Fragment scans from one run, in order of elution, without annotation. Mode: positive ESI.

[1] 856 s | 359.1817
91.0545 9
93.0701 100
94.0727 13
121.0655 18
159.0821 12
189.0901 10
205.0846 14
207.1016 42
217.0848 12
231.1017 14
245.1189 15
271.1320 17
299.1622 11
359.1853 13

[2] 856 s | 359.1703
93.0705 100
94.0732 10
121.0662 13
159.0816 7
161.1006 7
187.0730 7
189.0934 13
205.0872 14
207.1007 28
217.0868 11
231.1043 13
245.1132 10
271.1314 8
299.1741 8

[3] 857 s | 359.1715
91.0543 12
93.0706 100
94.0734 8
121.0650 11
159.0810 7
189.0910 15
205.0858 13
207.1010 35
217.0884 8
217.1194 11
231.1010 13
232.1113 6
245.1174 16
271.1312 10

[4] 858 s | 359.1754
91.0589 11
93.0694 100
94.0719 11
121.0647 10
159.0802 8
161.0935 6
189.0893 13
205.0847 10
207.1017 36
217.1134 8
231.0994 14
245.1150 17
271.1323 15
299.1640 10

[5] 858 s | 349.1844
179.0353 25
181.0481 21
187.1136 15
189.0568 19
189.0952 15
201.0542 19
203.0707 100
203.1045 60
204.0727 20
205.0815 14
207.0628 17
219.0657 17
221.0828 56
222.0852 15

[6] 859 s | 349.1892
69.0684 13
109.1021 12
179.0348 18
181.0487 17
189.0553 26
201.0529 18
203.0688 100
207.0642 22
219.0640 23
221.0813 71
235.0965 13
257.1164 15
315.1942 16
331.1905 12

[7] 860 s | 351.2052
109.1011 4
163.0392 18
177.0929 5
181.0490 15
189.0538 14
203.0699 100
204.0723 11
205.0796 7
207.0661 12
217.0863 8
221.0802 70
222.0829 15
231.1134 4
315.1931 19

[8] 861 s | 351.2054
163.0398 12
165.0542 9
181.0488 14
189.0551 14
203.0702 100
204.0733 13
207.0654 11
217.0858 8
221.0811 78
222.0846 10
235.0936 5
315.1938 20
316.1991 5
333.2046 7

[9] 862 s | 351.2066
163.0385 15
165.0546 6
181.0498 12
189.0555 13
203.0705 100
204.0744 11
205.0842 4
207.0656 8
217.0862 7
221.0813 64
222.0834 9
315.1949 18
316.1976 4
333.2067 5

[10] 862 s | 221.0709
91.0538 19
105.0679 7
107.0860 9
117.0685 9
119.0504 7
119.0830 8
129.0682 11
147.0785 21
157.0616 10
167.0306 6
174.0315 11
175.0731 30
203.0722 100
204.0691 13

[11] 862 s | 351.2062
163.0393 14
165.0553 9
181.0499 11
189.0541 12
203.0704 100
204.0745 11
205.0834 5
207.0652 10
217.0860 8
221.0808 72
222.0844 9
315.1951 20
316.1963 4
333.2075 6

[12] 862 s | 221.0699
91.0529 11
105.0680 8
107.0835 10
119.0862 11
129.0707 14
132.0606 4
147.0820 22
157.0645 7
175.0752 27
203.0713 100
204.0732 11

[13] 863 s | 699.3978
221.0815 14
333.2052 100
334.2090 16
351.2159 34
352.2205 6

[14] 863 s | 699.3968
221.0812 12
331.1899 4
333.2061 100
334.2091 15
351.2161 37
352.2211 6

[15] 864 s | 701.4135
221.0810 9
333.2057 100
334.2087 23
351.2162 37
352.2195 8

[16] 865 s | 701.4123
221.0809 9
333.2053 100
334.2093 22
351.2158 38
352.2196 10

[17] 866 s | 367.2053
181.0502 16
189.0535 8
203.0699 83
204.0729 13
207.0653 14
219.0632 65
220.0677 13
221.0810 100
222.0839 17
237.0731 17
315.1921 24
331.1851 28
333.1982 20
349.2024 14

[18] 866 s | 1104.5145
736.3403 4
752.3144 10
753.3286 34
754.3331 100
755.3438 85
756.3448 25
757.3478 8

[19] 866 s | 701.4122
221.0807 10
333.2057 100
334.2091 22
351.2163 38
352.2184 9

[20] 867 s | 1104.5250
752.3276 10
753.3368 37
754.3360 100
755.3429 83
756.3431 27
757.3364 4

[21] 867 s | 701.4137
221.0801 9
333.2053 100
334.2093 23
351.2156 36
352.2196 9

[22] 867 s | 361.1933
91.0533 17
93.0697 100
94.0719 16
121.0650 16
205.0959 15
207.1014 34
208.1108 11
218.0880 11
245.1132 19
271.1307 15
299.1692 12
301.1795 32
329.1729 97
330.1761 26

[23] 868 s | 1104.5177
752.3183 12
753.3324 38
754.3361 100
755.3394 81
755.5889 4
756.3415 24
757.3501 15

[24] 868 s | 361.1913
91.0545 18
93.0698 74
94.0739 13
121.0644 13
189.0915 9
205.0861 10
207.1013 22
217.1165 9
231.0932 20
245.1169 11
271.1324 12
301.1801 37
329.1764 100
330.1776 22

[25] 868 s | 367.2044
181.0493 16
189.0550 9
203.0697 99
207.0712 11
219.0659 41
220.0679 11
221.0813 100
222.0821 9
235.0938 9
237.0757 13
315.1952 17
331.1920 19
333.2030 22
349.2062 13

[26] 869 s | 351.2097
163.0394 13
165.0540 8
181.0500 13
189.0551 13
203.0707 100
204.0747 11
207.0654 9
217.0867 7
221.0813 71
222.0844 8
231.1013 5
235.0964 4
315.1947 21
333.2057 5

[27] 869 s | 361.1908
93.0708 43
94.0743 6
121.0668 7
205.0884 9
207.1026 21
231.1009 10
245.1174 9
271.1367 6
299.1619 8
301.1804 31
302.1951 6
311.1584 6
329.1742 100
330.1773 18

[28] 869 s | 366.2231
69.0698 8
163.0387 9
181.0511 14
203.0702 80
204.0715 9
207.0734 8
219.0654 58
221.0809 100
222.0838 12
237.0751 14
315.1965 15
331.1918 18
333.2069 28
349.1904 8

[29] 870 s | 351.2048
163.0392 12
165.0542 8
181.0500 13
189.0556 13
203.0706 100
204.0742 11
207.0654 9
217.0876 8
221.0812 68
222.0842 8
231.1031 4
235.0963 4
315.1956 19
333.2067 6

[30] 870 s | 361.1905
93.0698 58
94.0728 8
95.0489 8
121.0638 7
187.0740 8
205.0868 8
207.1009 21
208.1022 9
217.0854 8
245.1144 14
301.1786 43
329.1736 100
330.1780 26
359.1797 8

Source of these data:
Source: Eremophila decipiens
Acquired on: micrOTOF-Q II
Run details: setting: eremean; phylogenetic clade: h14; material: leaf extract
Project: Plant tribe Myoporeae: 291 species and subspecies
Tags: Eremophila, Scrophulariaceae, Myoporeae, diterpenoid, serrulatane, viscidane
